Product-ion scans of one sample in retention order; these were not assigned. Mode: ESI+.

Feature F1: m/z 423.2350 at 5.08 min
Product m/z = 271.2488 359.7006 380.2045 391.1674 407.2900 412.2341 420.7510 421.2517 421.3030 423.2295
Rel. Int. = 15.60 17.83 20.70 19.42 29.93 19.10 16.88 48.41 17.52 100.00

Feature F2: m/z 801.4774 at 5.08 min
Product m/z = 163.0766 379.0839 477.2700 507.8398 657.6254 757.4557 798.1923 799.2328 799.4220 801.4810
Rel. Int. = 42.21 49.54 50.44 45.87 50.44 58.69 44.95 51.37 56.88 100.00

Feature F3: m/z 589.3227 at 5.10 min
Product m/z = 213.1151 228.1276 365.1944 383.2068 397.2180 401.2176 402.2237 415.2242 553.3015 571.3068
Rel. Int. = 41.94 36.87 32.25 58.54 58.54 54.83 34.57 40.09 100.00 60.84

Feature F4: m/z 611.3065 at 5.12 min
Product m/z = 99.0779 133.0819 184.1123 223.1505 279.1161 283.2642 325.1317 444.4300 609.1660 611.3030
Rel. Int. = 19.73 16.96 19.73 16.61 16.96 21.11 16.96 20.76 21.11 100.00

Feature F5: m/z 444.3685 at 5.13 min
Product m/z = 178.9454 191.1865 234.1214 250.0696 259.2058 331.6992 341.0210 408.1877 411.2815 444.3681
Rel. Int. = 28.42 27.93 27.42 26.39 26.90 36.04 27.93 28.93 27.42 100.00

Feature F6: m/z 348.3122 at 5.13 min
Product m/z = 200.0036 218.1780 221.1216 277.1114 278.9631 288.0742 300.1558 316.2010 330.2546 330.3025
Rel. Int. = 33.82 36.07 32.31 36.84 33.07 36.07 35.34 34.57 35.34 100.00

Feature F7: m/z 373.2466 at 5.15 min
Product m/z = 91.0502 199.9190 223.1860 253.2201 298.2623 313.2124 314.2106 325.1064 335.3554 371.1631
Rel. Int. = 30.44 28.56 27.95 26.10 26.10 100.00 39.75 27.95 26.10 31.05

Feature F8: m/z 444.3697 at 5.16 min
Product m/z = 99.0461 307.2516 307.2760 358.3281 382.2914 399.7118 399.9625 425.3090 442.3463 444.3714
Rel. Int. = 26.66 23.58 27.17 23.58 29.22 30.25 25.12 37.43 25.63 100.00

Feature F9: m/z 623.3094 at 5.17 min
Product m/z = 352.2885 435.2516 463.2274 469.9594 590.0146 604.3583 609.3572 621.3040 621.3495 621.4331
Rel. Int. = 45.94 45.94 37.83 47.73 41.43 45.94 38.74 41.43 51.33 100.00

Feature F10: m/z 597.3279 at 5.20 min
Product m/z = 161.0221 175.1270 211.0729 353.6533 463.2146 508.9125 543.8188 583.3048 595.3278 597.3218
Rel. Int. = 12.16 12.66 12.66 12.41 12.66 15.88 12.90 14.64 35.23 100.00

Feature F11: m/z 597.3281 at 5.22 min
Product m/z = 133.9822 181.0843 227.1670 231.1830 299.9594 302.1832 308.2607 521.6522 595.3496 597.3235
Rel. Int. = 12.19 12.44 13.90 12.44 15.12 14.39 13.90 16.35 25.85 100.00

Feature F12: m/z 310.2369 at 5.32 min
Product m/z = 123.0114 155.1048 171.0788 177.1102 182.0225 218.9514 221.0620 257.1556 268.2641 277.1739
Rel. Int. = 33.34 37.69 34.05 33.34 36.23 38.42 34.05 44.94 100.00 43.48

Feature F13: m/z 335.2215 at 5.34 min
Product m/z = 149.1233 195.0942 244.1191 266.2212 271.1011 273.0149 283.1197 284.0883 295.1903 333.1950
Rel. Int. = 80.74 78.95 82.46 100.00 50.89 85.97 59.66 92.98 78.95 84.25

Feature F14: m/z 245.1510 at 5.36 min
Product m/z = 102.9380 135.0832 146.1056 161.0297 176.9913 181.1538 182.8937 202.1057 231.1556 245.1507
Rel. Int. = 10.17 9.45 13.48 9.45 9.93 10.40 9.45 12.29 10.64 100.00

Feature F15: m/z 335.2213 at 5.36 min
Product m/z = 111.8540 182.0710 206.8840 219.0989 245.0656 257.0570 295.1735 333.0414 333.1541 335.2186
Rel. Int. = 17.04 15.53 15.53 17.80 14.01 19.32 13.26 17.80 16.28 100.00

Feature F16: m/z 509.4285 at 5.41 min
Product m/z = 119.9779 133.0806 150.9910 153.1359 202.9130 266.2082 267.2144 293.1598 444.7698 506.3433
Rel. Int. = 20.07 19.71 17.20 16.49 18.99 100.00 56.25 17.92 16.49 25.10

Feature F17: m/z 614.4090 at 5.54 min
Product m/z = 147.1193 162.0667 267.0318 276.1479 282.2745 293.1664 300.2886 301.2983 311.9859 400.1613
Rel. Int. = 40.77 38.45 42.31 35.38 100.00 37.70 80.76 73.83 39.23 47.68

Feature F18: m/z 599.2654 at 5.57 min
Product m/z = 100.9886 123.0424 142.9415 276.1479 289.1423 337.0968 337.2745 423.9002 597.3802 599.2670
Rel. Int. = 25.12 28.56 29.57 24.63 25.61 24.13 57.13 25.12 43.36 100.00

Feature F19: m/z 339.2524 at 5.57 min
Product m/z = 136.9166 195.1027 245.1994 299.1659 317.1661 337.1041 337.1544 337.2344 337.2896 339.2487
Rel. Int. = 15.15 19.09 20.61 18.48 13.94 100.00 13.94 24.85 15.45 56.98

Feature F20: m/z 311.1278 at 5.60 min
Product m/z = 118.0736 138.0226 141.0694 142.9401 149.0918 177.1236 216.1249 309.1247 309.1590 311.1256
Rel. Int. = 23.19 25.61 22.22 24.16 24.16 23.19 23.19 21.74 26.10 100.00

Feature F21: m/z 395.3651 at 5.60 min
Product m/z = 110.0699 201.8737 239.1633 251.1278 285.2301 326.1620 337.1031 377.2722 393.2766 395.3629
Rel. Int. = 34.63 32.71 28.22 31.42 27.57 29.48 60.90 27.57 28.86 100.00

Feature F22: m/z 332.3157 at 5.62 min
Product m/z = 120.9606 143.1047 178.9983 266.8449 279.1055 293.1729 314.2076 321.1279 330.1826 332.3173
Rel. Int. = 66.13 69.21 66.13 70.73 76.90 69.21 100.00 73.82 86.15 96.87

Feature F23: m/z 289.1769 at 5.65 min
Product m/z = 88.0742 120.9583 151.0712 159.0779 167.1061 231.8968 252.2070 265.2021 270.1885 287.1969
Rel. Int. = 76.91 73.05 74.98 78.84 84.59 84.59 100.00 84.59 98.07 80.73

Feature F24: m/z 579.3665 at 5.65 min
Product m/z = 230.9976 240.1702 244.8967 367.2386 443.1288 493.1110 519.8518 546.5122 577.1919 577.3328
Rel. Int. = 20.34 19.07 20.34 18.64 21.61 19.07 19.49 21.19 31.79 100.00

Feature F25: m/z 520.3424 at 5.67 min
Product m/z = 155.1071 184.0738 185.0771 277.2134 344.2619 443.0161 517.3156 518.2789 518.3093 520.3347
Rel. Int. = 27.78 100.00 54.98 27.78 27.78 35.01 36.67 39.99 36.67 76.66

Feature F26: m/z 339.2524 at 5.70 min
Product m/z = 115.0826 147.0455 147.1155 213.0231 244.1224 278.1357 299.1711 305.1132 337.1041 337.2274
Rel. Int. = 46.61 43.21 40.67 44.07 39.82 43.21 100.00 49.15 58.50 55.08

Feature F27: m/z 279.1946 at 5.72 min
Product m/z = 131.0063 133.1012 149.0213 161.0775 189.0432 195.0637 241.1958 245.2181 277.1723 279.1939
Rel. Int. = 34.03 32.62 33.33 32.62 30.49 31.91 38.31 29.79 34.74 100.00

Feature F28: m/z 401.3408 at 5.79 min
Product m/z = 107.0898 162.9645 231.1732 232.1061 281.2465 282.2393 282.2780 355.3348 399.3260 401.3363
Rel. Int. = 12.91 11.89 13.67 13.16 48.87 13.16 46.81 12.41 13.41 100.00

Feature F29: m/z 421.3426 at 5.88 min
Product m/z = 248.9721 296.3001 314.3878 318.2814 337.0922 339.2514 360.1460 363.3369 401.2807 421.3392
Rel. Int. = 5.73 11.91 6.66 13.90 5.49 5.49 5.73 5.73 7.36 100.00

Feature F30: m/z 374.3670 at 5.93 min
Product m/z = 253.2173 267.0337 312.3111 312.3409 315.0975 322.0846 335.1736 336.3168 369.2138 372.3614
Rel. Int. = 100.00 27.42 28.00 26.27 27.42 30.30 32.00 46.84 30.30 27.42

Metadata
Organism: Homo sapiens
Acquired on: maXis
Clinical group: healthy
Material: skin swab
Method: electrospray ionization (positive), C18 reverse phase, maXis Impact
Extract: ethanol-water (1:1)
Study: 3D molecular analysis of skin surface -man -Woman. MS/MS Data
